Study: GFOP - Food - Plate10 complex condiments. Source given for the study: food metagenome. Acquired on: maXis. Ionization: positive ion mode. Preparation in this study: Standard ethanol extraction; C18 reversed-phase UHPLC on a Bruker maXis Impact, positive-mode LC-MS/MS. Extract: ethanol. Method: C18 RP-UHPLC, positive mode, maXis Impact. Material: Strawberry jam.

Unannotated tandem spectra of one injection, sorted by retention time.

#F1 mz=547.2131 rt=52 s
# ProductMz, rel_int
144.0820, 3
146.0608, 15
159.0900, 3
188.0704, 100
189.0725, 11
205.0975, 22
206.1006, 3

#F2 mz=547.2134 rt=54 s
# ProductMz, rel_int
144.0809, 3
146.0607, 11
159.0896, 3
188.0696, 100
189.0723, 14
205.0966, 25

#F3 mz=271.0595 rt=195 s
# ProductMz, rel_int
121.0284, 10
169.0647, 5
271.0594, 100

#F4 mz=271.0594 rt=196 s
# ProductMz, rel_int
121.0290, 21
197.0603, 7
226.0556, 5
271.0598, 100

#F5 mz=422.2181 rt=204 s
# ProductMz, rel_int
107.0479, 13
119.0498, 12
135.0787, 12
137.0597, 45
147.0448, 21
150.0660, 9
151.0735, 22
161.0589, 41
162.0643, 13
163.0746, 100
164.0763, 18
179.0677, 9
181.0861, 17
189.0905, 57
207.0997, 34
285.1117, 15
311.1270, 30
331.1497, 8

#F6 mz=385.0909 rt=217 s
# ProductMz, rel_int
121.0281, 70
122.0330, 5
137.0946, 3
149.0605, 3
165.0175, 100
166.0203, 7
177.0540, 12
201.0506, 4
205.0504, 30
206.0525, 5
233.0456, 13

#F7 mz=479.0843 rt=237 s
# ProductMz, rel_int
113.0218, 4
120.0772, 4
129.1004, 5
137.0558, 15
265.0863, 8
297.1136, 8
303.0504, 100
304.0532, 17
315.0773, 4
317.0677, 11
327.0847, 17
349.0679, 4
357.0943, 8
381.0979, 10
441.1129, 5

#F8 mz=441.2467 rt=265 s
# ProductMz, rel_int
439.2343, 19
441.2453, 100

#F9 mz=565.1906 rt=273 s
# ProductMz, rel_int
131.0481, 3
153.0183, 22
171.0305, 4
195.0313, 3
257.0803, 100
258.0855, 18
299.0887, 4
323.0900, 4

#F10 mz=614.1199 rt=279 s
# ProductMz, rel_int
147.0431, 70
148.0481, 6
287.0534, 27
291.0872, 6
308.0295, 45
309.0361, 51
331.0776, 100
332.0850, 10
361.0258, 8
379.0333, 23
380.0437, 7
507.0622, 6
525.0610, 7

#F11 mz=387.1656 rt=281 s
# ProductMz, rel_int
127.0394, 3
137.0606, 3
139.0379, 16
151.0414, 3
155.0332, 11
165.0548, 7
225.1126, 100
226.1166, 10
297.1146, 3

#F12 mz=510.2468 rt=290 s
# ProductMz, rel_int
111.0428, 4
137.0596, 41
147.1169, 3
216.0596, 4
231.1734, 11
249.1840, 18
250.1839, 4
277.1796, 100
278.1829, 23
285.1125, 4
295.1892, 5
320.2224, 6
351.2159, 46
352.2204, 18
431.1791, 13
432.1894, 6
474.2202, 4
492.2335, 6

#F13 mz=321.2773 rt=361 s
# ProductMz, rel_int
127.0721, 9
139.0691, 5
209.1494, 100
210.1563, 15
321.2763, 16

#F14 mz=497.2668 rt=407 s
# ProductMz, rel_int
95.0869, 3
120.9667, 6
127.0355, 4
149.1322, 4
184.0725, 10
195.0034, 15
228.9760, 4
335.2578, 4
337.2019, 4
337.2734, 29
377.2675, 7
439.2234, 16
457.2307, 100
457.3006, 3
458.2371, 14
471.1842, 5
473.1974, 30
474.1977, 9

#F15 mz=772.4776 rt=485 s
# ProductMz, rel_int
137.0603, 13
184.0732, 12
231.1742, 6
249.1828, 14
277.1784, 100
278.1824, 29
295.1896, 9
320.2255, 8
337.2751, 29
338.2783, 7
351.2156, 21
613.4464, 96
614.4466, 45
615.4545, 9
631.4571, 45
632.4592, 13
754.4641, 9
772.4800, 9

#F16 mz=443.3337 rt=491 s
# ProductMz, rel_int
175.0175, 4
231.0778, 11
232.0837, 2
443.3337, 100

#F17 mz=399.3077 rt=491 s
# ProductMz, rel_int
175.0151, 24
231.0767, 7
232.0815, 3
399.3073, 100

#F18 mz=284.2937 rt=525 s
# ProductMz, rel_int
115.0502, 9
135.0444, 19
138.0928, 8
143.0478, 24
159.0461, 8
171.0457, 23
173.0568, 5
201.0546, 100
202.0565, 11
284.2947, 55

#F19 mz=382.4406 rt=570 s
# ProductMz, rel_int
184.0729, 20
236.2370, 12
382.4396, 100

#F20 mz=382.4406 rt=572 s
# ProductMz, rel_int
124.9978, 5
184.0719, 21
236.2365, 12
382.4406, 100

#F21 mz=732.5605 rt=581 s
# ProductMz, rel_int
95.0848, 4
121.1034, 3
135.1196, 3
149.1308, 4
184.0727, 33
262.2519, 7
280.2611, 10
281.2641, 4
298.2748, 5
304.2645, 5
335.2559, 7
534.4911, 8
552.4984, 29
553.5013, 10
570.5077, 18
595.4037, 5
595.4744, 100
596.4759, 31

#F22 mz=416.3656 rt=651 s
# ProductMz, rel_int
122.0729, 3
135.0815, 3
137.0589, 2
149.0938, 2
150.0670, 14
151.0749, 100
152.0800, 19
153.0568, 2
164.0818, 2
165.0901, 2
177.0889, 7
191.1058, 18
205.1216, 4
416.3651, 30

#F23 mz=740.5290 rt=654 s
# ProductMz, rel_int
121.1021, 2
123.1178, 3
137.1312, 3
163.1424, 3
263.2343, 13
264.2447, 3
306.2794, 6
337.2705, 6
338.2760, 3
365.1074, 2
597.4860, 5
598.4888, 4
599.5027, 100
600.5087, 43
601.5171, 6

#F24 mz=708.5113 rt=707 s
# ProductMz, rel_int
203.0511, 3
365.1078, 2
439.2033, 13
440.2129, 3
495.2662, 70
496.2675, 18
551.2205, 3
551.3291, 84
552.3281, 30
553.3435, 5
607.3921, 100
608.3942, 48
609.3996, 9
610.3929, 2
663.4529, 99
664.4578, 43
665.4570, 10
708.5062, 5

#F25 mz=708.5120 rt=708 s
# ProductMz, rel_int
203.0529, 4
383.1415, 4
439.2047, 17
495.2035, 3
495.2665, 74
496.2673, 22
497.2666, 5
551.2342, 2
551.3278, 99
552.3311, 49
553.3342, 11
607.3927, 100
608.3924, 47
609.3969, 8
663.4542, 94
664.4578, 40
665.4635, 11

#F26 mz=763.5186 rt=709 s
# ProductMz, rel_int
101.0706, 100
102.0747, 6
120.9657, 7
164.0062, 13
184.0720, 48
185.0782, 4
365.1075, 6
599.5011, 10
621.4852, 15
622.4943, 5
719.4567, 11
720.4752, 4

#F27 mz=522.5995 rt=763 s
# ProductMz, rel_int
522.5987, 100

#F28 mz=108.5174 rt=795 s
# ProductMz, rel_int
57.9373, 100
97.0100, 88
99.9473, 76
106.0131, 87
